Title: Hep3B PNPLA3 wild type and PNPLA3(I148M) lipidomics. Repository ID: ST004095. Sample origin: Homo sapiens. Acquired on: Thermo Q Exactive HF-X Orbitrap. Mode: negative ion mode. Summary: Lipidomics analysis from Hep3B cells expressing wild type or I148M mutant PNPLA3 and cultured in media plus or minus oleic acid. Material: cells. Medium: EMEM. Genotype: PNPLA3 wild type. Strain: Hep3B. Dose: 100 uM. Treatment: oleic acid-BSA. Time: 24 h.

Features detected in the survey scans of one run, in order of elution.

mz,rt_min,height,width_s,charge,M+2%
221.982,0.82,2.1e5,6,-,-
219.051,0.83,4.9e4,6,-,-
452.923,0.87,3.0e5,7,1,-
520.910,0.87,2.3e5,8,-,-
264.934,0.87,1.8e5,4,-,-
332.922,0.87,1.7e5,4,-,-
294.953,0.87,1.3e5,6,1,-
306.919,0.87,1.2e5,4,-,-
238.931,0.87,1.2e5,4,-,-
400.909,0.87,1.0e5,5,-,-
267.073,0.87,9.8e4,8,1,-
310.931,0.87,8.4e4,9,-,-
374.906,0.87,8.2e4,4,-,-
243.062,0.87,7.0e4,10,-,-
510.881,0.87,7.0e4,5,-,-
442.894,0.87,6.9e4,4,-,-
210.977,0.87,6.7e4,6,-,-
578.868,0.87,6.6e4,6,-,-
308.916,0.87,5.5e4,5,-,-
214.493,0.87,5.1e4,10,-,-
289.068,0.87,4.5e4,10,-,-
646.855,0.87,4.1e4,6,-,-
358.953,0.87,4.0e4,4,-,-
782.832,0.87,4.0e4,6,-,-
226.966,0.88,2.3e5,7,1,20
202.928,0.88,2.1e5,6,-,-
588.897,0.88,1.8e5,9,-,-
328.979,0.88,1.5e5,5,-,-
656.885,0.88,1.2e5,7,-,-
312.095,0.88,9.0e4,11,-,-
724.873,0.88,7.0e4,7,-,-
468.897,0.88,6.9e4,5,-,-
362.941,0.88,6.8e4,9,-,-
604.872,0.88,6.6e4,5,-,-
214.048,0.88,6.0e4,6,-,-
536.884,0.88,6.0e4,5,-,-
369.044,0.88,5.9e4,8,-,-
231.992,0.88,5.7e4,4,-,-
242.005,0.88,4.3e4,7,-,-
298.943,0.88,4.0e4,5,-,-
302.101,0.88,3.9e4,6,-,-
248.902,0.90,1.4e5,9,1,13
792.860,0.90,4.4e4,7,-,-
242.943,0.91,1.8e5,12,-,-
259.098,0.91,4.1e4,8,-,-
227.071,0.94,3.8e5,7,1,-
429.080,0.94,3.6e5,7,1,2
351.124,0.94,7.9e4,6,1,-
623.244,0.94,6.3e4,9,1,13
335.129,0.94,5.5e4,8,1,-
447.134,0.96,2.5e5,7,1,7
411.160,0.96,2.4e5,11,1,-
517.202,0.96,1.2e5,11,1,11
211.097,0.96,9.0e4,9,1,-
922.481,0.96,8.9e4,11,1,19
439.155,0.96,4.5e4,11,-,-
222.878,0.98,7.0e4,10,-,-
220.877,0.98,5.1e4,10,-,-
219.878,0.98,5.0e4,11,-,-
242.176,0.99,1.8e5,9,1,-
333.113,0.99,8.6e4,12,-,-
543.073,0.99,4.8e4,9,1,-
783.063,1.01,5.6e4,4,1,-
582.881,1.01,4.1e4,8,-,-
295.155,1.03,9.7e4,9,-,-
525.153,1.03,4.8e4,10,1,-
213.055,1.03,4.3e4,12,1,-
419.111,1.06,9.0e4,9,1,-
210.884,1.10,6.0e4,14,-,-
423.164,1.12,9.5e4,10,1,-
293.176,1.14,3.7e5,9,1,3
212.881,1.14,3.9e4,13,-,-
239.129,1.17,2.4e5,8,1,-
236.105,1.17,7.8e4,9,-,-
271.016,1.17,6.7e4,16,-,-
239.067,1.17,4.4e4,6,-,-
356.075,1.18,6.2e4,7,1,-
236.142,1.18,5.0e4,9,-,-
221.154,1.18,4.5e4,9,1,-
242.082,1.20,2.3e5,8,1,-
387.287,1.23,1.4e5,8,1,-
308.075,1.24,9.0e4,8,1,-
309.174,1.28,3.5e5,7,1,-
599.344,1.28,4.7e4,11,1,-
433.140,1.33,3.3e5,6,1,-
293.140,1.33,6.9e4,11,1,-
353.200,1.36,2.1e5,8,1,5
388.155,1.36,1.7e5,12,-,-
397.226,1.39,9.2e4,11,-,-
502.149,1.42,8.5e4,11,1,-
280.155,1.42,5.2e4,11,1,-
441.253,1.42,4.4e4,11,1,-
389.159,1.44,4.8e4,12,-,-
233.154,1.50,5.0e4,10,1,-
619.289,1.56,7.4e4,6,1,-
498.263,1.56,5.8e4,7,1,-
313.165,1.56,5.3e4,12,1,-
481.257,1.60,6.0e4,8,1,-
353.200,1.63,2.7e5,7,1,5
221.154,1.63,5.3e4,10,1,-
415.318,1.63,4.3e4,8,1,-
531.273,1.68,4.0e4,8,1,-
397.226,1.71,1.6e5,6,1,-
507.273,1.73,4.5e4,10,1,-
512.299,1.74,1.2e5,9,1,-
391.286,1.76,1.0e5,11,1,-
441.253,1.76,9.6e4,6,1,-
557.289,1.76,6.2e4,8,1,-
485.279,1.77,4.9e4,7,1,-
293.179,1.79,3.3e5,7,1,4
612.331,1.79,4.9e4,10,1,-
524.278,1.82,2.7e5,7,1,5
250.145,1.85,1.0e5,10,1,-
588.331,1.87,1.1e5,11,1,-
564.331,1.91,7.4e4,18,1,-
478.294,1.91,5.9e4,11,1,-
450.263,1.93,7.7e4,13,1,-
552.273,1.95,6.0e4,7,1,-
476.278,1.98,5.4e4,8,1,-
526.294,2.02,4.6e4,7,1,-
597.305,2.04,4.7e4,6,1,-
528.273,2.06,5.3e4,7,1,-
483.273,2.07,9.9e4,8,1,10
526.315,2.10,1.3e5,10,1,5
378.153,2.14,4.5e4,15,-,-
264.161,2.15,1.7e5,16,1,-
337.205,2.15,1.5e5,6,1,-
597.305,2.18,6.5e4,7,1,-
577.276,2.21,4.7e4,7,1,-
502.294,2.21,4.0e4,7,-,-
552.331,2.25,5.1e4,9,1,-
339.200,2.26,2.7e5,21,1,2
381.232,2.35,1.1e5,6,1,-
699.381,2.45,6.4e4,8,1,-
473.282,2.46,2.8e5,6,1,-
425.258,2.48,6.6e4,5,1,-
210.969,2.51,7.0e4,105,-,-
608.318,2.54,2.1e5,11,-,-
300.096,2.54,2.0e5,182,-,-
540.103,2.54,4.4e4,7,-,-
376.067,2.54,4.0e4,18,-,-
314.112,2.56,8.8e4,155,-,-
676.306,2.57,7.2e4,8,-,-
609.321,2.59,8.4e4,8,-,-
212.910,2.59,7.7e4,107,-,-
348.954,2.59,5.0e4,29,-,-
670.289,2.59,4.9e4,8,-,-
255.233,2.60,6.4e4,15,-,-
744.294,2.62,4.5e4,10,-,-
321.210,2.63,1.1e5,6,-,-
515.262,2.65,1.0e5,10,-,-
520.265,2.65,6.7e4,8,-,-
297.059,2.65,4.0e4,33,-,-
249.964,2.66,1.3e5,26,-,-
207.088,2.66,4.8e4,22,-,-
574.420,2.66,4.0e4,4,-,-
447.275,2.66,3.9e4,12,-,-
264.934,2.68,4.6e4,20,-,-
407.169,2.68,4.2e4,13,-,-
344.979,2.68,4.0e4,25,-,-
573.138,2.69,4.9e4,9,-,-
777.352,2.69,4.1e4,11,-,-
512.363,2.71,8.2e4,9,-,-
1101.782,2.71,5.4e4,5,-,-
573.651,2.71,5.0e4,8,-,-
703.348,2.71,4.7e4,11,-,-
212.979,2.72,3.2e5,26,-,-
641.378,2.72,2.7e5,9,1,-
271.016,2.72,1.8e5,28,-,-
441.247,2.72,1.1e5,16,-,-
709.365,2.72,7.7e4,12,-,-
430.069,2.72,4.2e4,8,-,-
214.492,2.74,1.1e5,18,-,-
573.337,2.74,8.5e4,9,-,-
634.334,2.74,7.8e4,11,-,-
771.336,2.74,4.2e4,7,-,-
299.919,2.75,1.3e5,19,-,-
288.293,2.75,6.1e4,9,-,-
1013.730,2.75,5.1e4,6,-,-
232.986,2.77,2.0e5,26,-,-
553.325,2.77,1.3e5,6,-,-
329.032,2.77,1.3e5,38,-,-
275.076,2.77,8.3e4,53,-,-
281.249,2.77,5.1e4,12,-,-
359.071,2.77,4.4e4,25,-,-
546.281,2.79,9.6e4,7,-,-
384.935,2.79,8.5e4,13,-,-
212.964,2.79,4.3e4,46,-,-
401.083,2.80,6.2e4,27,-,-
491.262,2.83,1.6e5,12,1,-
423.275,2.85,6.3e4,13,1,-
467.262,2.85,4.4e4,14,-,-
681.296,2.93,4.3e4,9,1,-
301.217,2.94,6.1e4,11,1,-
339.233,2.98,1.3e5,12,1,-
524.336,3.02,1.5e5,12,1,-
436.283,3.09,1.1e5,8,1,-
599.320,3.12,3.5e5,6,1,8
511.304,3.14,4.2e4,8,1,-
526.352,3.17,1.3e5,14,1,-
